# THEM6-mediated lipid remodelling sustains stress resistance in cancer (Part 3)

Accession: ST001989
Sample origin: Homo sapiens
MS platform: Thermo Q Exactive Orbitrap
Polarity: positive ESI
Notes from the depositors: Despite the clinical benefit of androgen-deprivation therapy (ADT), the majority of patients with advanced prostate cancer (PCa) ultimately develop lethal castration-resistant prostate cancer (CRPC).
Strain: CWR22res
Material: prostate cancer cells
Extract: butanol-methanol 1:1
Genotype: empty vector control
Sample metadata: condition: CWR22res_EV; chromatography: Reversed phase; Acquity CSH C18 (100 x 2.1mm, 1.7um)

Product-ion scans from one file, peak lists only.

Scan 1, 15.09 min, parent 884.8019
tall (50-100%): 313.274,599.506 | medium (10-50%): 64.949,446.530,600.503,628.537

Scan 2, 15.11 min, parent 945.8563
tall (50-100%): 139.124,151.145,206.802,562.559,753.763,790.724,876.768

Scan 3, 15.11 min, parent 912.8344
tall (50-100%): 71.085,85.101,120.868,262.924,333.790,500.985,565.552 | medium (10-50%): 70.050,102.035,185.047

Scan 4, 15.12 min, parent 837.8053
tall (50-100%): 578.523,579.524,580.525 | medium (10-50%): 71.085,83.030,94.010,140.975,155.182,434.957,563.536,576.529

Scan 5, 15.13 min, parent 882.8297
tall (50-100%): 141.160,154.050,176.928,215.005,267.131,388.753,546.455,580.535,692.237

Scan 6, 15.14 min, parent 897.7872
tall (50-100%): 897.780 | medium (10-50%): 344.422,834.662,893.197 | short (0-10%): 70.937,71.987,179.822,202.966,274.848

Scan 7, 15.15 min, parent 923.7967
tall (50-100%): 923.795 | medium (10-50%): 168.844,236.732,303.940,498.098,513.758,629.122,717.724

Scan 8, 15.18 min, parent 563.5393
tall (50-100%): 57.070,61.025,161.829,178.139,265.915,337.196,374.205,489.268,494.785,543.633

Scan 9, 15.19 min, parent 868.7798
tall (50-100%): 868.777 | medium (10-50%): 567.521,581.536,595.552 | short (0-10%): 173.832,187.200,353.877,566.516,580.540,594.548

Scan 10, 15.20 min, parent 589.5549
tall (50-100%): 62.419,64.214,65.667,71.749,79.562,88.520,91.292,105.049,122.309,153.569,173.315,224.086,377.578

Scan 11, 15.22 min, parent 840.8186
tall (50-100%): 565.542,566.546,596.743 | medium (10-50%): 62.061,82.048,99.862,117.009,146.059,326.917,821.954,834.800

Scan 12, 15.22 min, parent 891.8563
tall (50-100%): 94.080,165.172,181.903,469.732,493.687,804.249,823.184

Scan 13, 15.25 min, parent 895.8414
tall (50-100%): 97.904,352.043,459.046,489.472,593.531

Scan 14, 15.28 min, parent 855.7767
tall (50-100%): 855.772 | medium (10-50%): 85.010,196.210,293.819,684.016

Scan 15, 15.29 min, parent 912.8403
tall (50-100%): 627.537,687.752,892.503 | medium (10-50%): 102.060,107.944,198.227

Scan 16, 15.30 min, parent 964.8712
tall (50-100%): 71.085,582.779,619.604,788.949,790.100 | medium (10-50%): 85.100,120.867

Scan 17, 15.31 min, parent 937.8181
tall (50-100%): 937.816 | short (0-10%): 98.124,103.923,346.784,368.177,467.426

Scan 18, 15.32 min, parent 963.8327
tall (50-100%): 963.835 | medium (10-50%): 205.959 | short (0-10%): 79.307,178.669,279.565

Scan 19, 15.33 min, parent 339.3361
tall (50-100%): 142.948,339.336 | medium (10-50%): 84.081 | short (0-10%): 141.844,209.269,259.747,270.920,291.045,303.980

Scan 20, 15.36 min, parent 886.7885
tall (50-100%): 886.789 | medium (10-50%): 198.822,254.292,303.940,372.219,565.619

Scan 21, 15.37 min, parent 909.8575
tall (50-100%): 606.553,607.556,608.558 | medium (10-50%): 71.085,149.133,320.223,579.526,581.537,604.996,609.570,610.572,635.578,636.587,712.227,784.714 | short (0-10%): 180.791

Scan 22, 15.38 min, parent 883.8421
tall (50-100%): 581.539,582.542,609.566 | medium (10-50%): 95.085,220.818,457.381,558.372,580.531,843.974

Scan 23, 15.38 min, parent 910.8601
tall (50-100%): 145.957,206.764,346.754,353.910,446.807,607.560,610.574,871.151

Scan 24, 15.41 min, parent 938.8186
tall (50-100%): 938.822 | medium (10-50%): 66.078,89.000,159.994,164.048,167.862,397.400

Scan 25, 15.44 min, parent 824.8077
tall (50-100%): 85.101,91.292,129.292,140.419,152.661,177.586,223.402,263.576,551.509 | medium (10-50%): 60.697

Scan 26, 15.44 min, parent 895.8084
tall (50-100%): 895.807 | medium (10-50%): 281.002,593.542,594.552,608.562,622.577 | short (0-10%): 82.066,85.038,95.085,147.157,187.773,241.784,318.098,444.426

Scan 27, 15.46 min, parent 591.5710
tall (50-100%): 57.070,71.085,591.567 | medium (10-50%): 66.049,69.070,85.101,219.944

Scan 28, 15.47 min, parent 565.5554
tall (50-100%): 57.070,71.085,85.101,565.549 | medium (10-50%): 83.033,247.120,254.238,337.047,407.976

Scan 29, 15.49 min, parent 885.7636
tall (50-100%): 94.091,112.069,514.101,516.841,645.446,773.219

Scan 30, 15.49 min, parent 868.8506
tall (50-100%): 71.085,216.119,341.839,343.939,510.438,594.583,595.578

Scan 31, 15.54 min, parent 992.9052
tall (50-100%): 93.084,198.915,351.387,418.867,647.635,710.106 | medium (10-50%): 111.106

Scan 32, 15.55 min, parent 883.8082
tall (50-100%): 883.805 | medium (10-50%): 94.956,126.882,183.125,197.076,243.307,439.394,553.461,880.913

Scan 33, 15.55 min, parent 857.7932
tall (50-100%): 857.788 | medium (10-50%): 71.918,86.115,479.011,535.587,703.830,844.015

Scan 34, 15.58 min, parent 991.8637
tall (50-100%): 991.867 | short (0-10%): 84.917,160.126,179.011,246.202,269.197,309.148,381.380,510.932,787.700

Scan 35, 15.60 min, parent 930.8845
tall (50-100%): 68.045,97.075,237.733,256.885,305.962,337.907,556.555

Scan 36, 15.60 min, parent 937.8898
tall (50-100%): 635.583,664.622,865.927 | medium (10-50%): 71.883,390.781

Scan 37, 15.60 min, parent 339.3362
tall (50-100%): 142.948,339.336 | medium (10-50%): 84.081 | short (0-10%): 53.916,54.061,56.062,68.062,134.890,181.214

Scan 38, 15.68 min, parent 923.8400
tall (50-100%): 923.840 | medium (10-50%): 650.614 | short (0-10%): 97.043,121.832,198.938,505.704

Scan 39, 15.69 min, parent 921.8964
tall (50-100%): 83.085,97.101,647.615,648.627 | medium (10-50%): 69.070,189.824

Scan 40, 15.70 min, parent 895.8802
tall (50-100%): 71.085,339.711,381.383,620.608,621.602,622.607 | medium (10-50%): 106.873,225.784,259.225,306.150

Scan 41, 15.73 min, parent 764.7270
tall (50-100%): 64.924,139.115,204.927,369.352,550.751,693.337

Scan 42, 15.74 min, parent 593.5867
tall (50-100%): 52.913,71.085,136.984,153.041,158.043,191.127,295.184,300.124,436.472

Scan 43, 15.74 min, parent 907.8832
tall (50-100%): 63.883,70.907,103.915,162.808,177.889,602.724,634.615,834.615

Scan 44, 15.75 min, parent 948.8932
tall (50-100%): 91.295,496.705,675.624

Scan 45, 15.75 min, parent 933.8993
tall (50-100%): 108.971,134.020,147.005,149.807,745.699

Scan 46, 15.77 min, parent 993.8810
tall (50-100%): 993.881 | medium (10-50%): 134.842,307.128,388.929 | short (0-10%): 75.108

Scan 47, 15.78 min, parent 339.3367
tall (50-100%): 142.948,339.336 | medium (10-50%): 84.080 | short (0-10%): 333.935

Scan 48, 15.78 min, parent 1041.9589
tall (50-100%): 138.134,146.833,165.076,173.142,185.197,254.173,363.352,843.353

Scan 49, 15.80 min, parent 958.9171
tall (50-100%): 566.282,659.625 | medium (10-50%): 96.112,160.075,186.180,225.226,233.801

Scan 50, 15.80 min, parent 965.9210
tall (50-100%): 373.986,579.519,666.629,692.645

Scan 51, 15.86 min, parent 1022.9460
tall (50-100%): 399.429,404.414,605.787,675.663,679.038,933.360 | medium (10-50%): 133.031,137.008

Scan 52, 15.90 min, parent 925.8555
tall (50-100%): 925.853 | medium (10-50%): 609.226 | short (0-10%): 191.902,249.067,327.844,333.759

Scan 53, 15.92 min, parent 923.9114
tall (50-100%): 649.637,650.639 | medium (10-50%): 71.085,91.055,102.125,156.894,648.636,679.266,771.789,792.601

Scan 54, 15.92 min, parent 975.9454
tall (50-100%): 86.233,96.827,136.471,168.058,465.897,814.696

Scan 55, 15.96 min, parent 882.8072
tall (50-100%): 369.351 | medium (10-50%): 100.982,122.055,243.210,347.243,351.944,363.248,450.684,472.759,517.767,781.062,806.522,810.697,827.727

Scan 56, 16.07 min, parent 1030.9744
tall (50-100%): 200.904,336.888,547.443,649.842,707.273,1025.392

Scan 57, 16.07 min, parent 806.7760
tall (50-100%): 369.350 | medium (10-50%): 67.099,135.115,147.117,449.796,507.118,577.283,588.519

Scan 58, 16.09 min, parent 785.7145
tall (50-100%): 785.714 | medium (10-50%): 84.942,417.369,535.603,702.943

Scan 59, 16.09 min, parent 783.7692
tall (50-100%): 370.353,371.357 | medium (10-50%): 183.900,224.133,286.930,349.099,363.103,369.351,372.361,476.765,539.861,544.588

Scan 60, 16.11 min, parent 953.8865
tall (50-100%): 953.885 | medium (10-50%): 189.845,221.118,265.746,272.089,274.795,300.049,353.131,366.178
